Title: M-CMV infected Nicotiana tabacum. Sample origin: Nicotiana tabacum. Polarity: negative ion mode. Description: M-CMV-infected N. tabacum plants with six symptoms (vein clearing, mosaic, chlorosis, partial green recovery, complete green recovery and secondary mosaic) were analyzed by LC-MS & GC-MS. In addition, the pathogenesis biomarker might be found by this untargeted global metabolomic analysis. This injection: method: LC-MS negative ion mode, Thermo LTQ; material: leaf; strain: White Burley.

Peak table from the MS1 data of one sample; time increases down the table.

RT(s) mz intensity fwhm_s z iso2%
135 286.2 7.7e2 2 - -
135 216.2 7.7e2 6 - -
135 389.2 1.5e3 5 - -
135 287.2 8.2e2 9 - -
135 258.5 8.1e2 5 - -
135 372.7 7.0e2 6 - -
135 291.2 6.7e2 6 - -
136 263.0 1.5e3 3 - -
136 176.3 1.1e3 17 - -
136 417.3 2.0e3 2 - -
136 579.2 1.2e3 2 - -
137 269.2 1.9e3 15 - -
137 363.3 1.2e3 2 - -
137 217.1 1.0e3 3 - -
137 467.1 6.9e2 5 - -
137 390.1 5.3e3 2 1 -
137 350.3 2.5e3 2 - -
137 737.1 2.3e3 2 - -
137 431.1 2.2e3 2 1 -
137 532.6 2.0e3 2 - -
137 429.2 1.9e3 2 - -
137 407.2 1.6e3 2 1 -
137 270.1 1.3e3 2 - -
137 430.1 1.3e3 3 - -
137 406.1 1.3e3 2 - -
137 759.0 1.3e3 3 - -
137 467.8 1.1e3 2 1 -
137 454.0 1.1e3 2 - -
137 414.2 1.0e3 2 - -
137 349.4 8.4e2 4 - -
137 453.2 7.3e2 4 - -
137 409.2 7.1e2 3 - -
138 268.2 1.1e3 6 - -
138 315.0 1.0e3 9 - -
138 218.1 9.6e2 2 - -
138 421.2 7.8e2 4 - -
138 513.3 6.9e2 13 - -
138 336.1 3.8e3 2 - -
138 337.2 3.1e3 2 1 -
138 805.3 1.2e3 1 - -
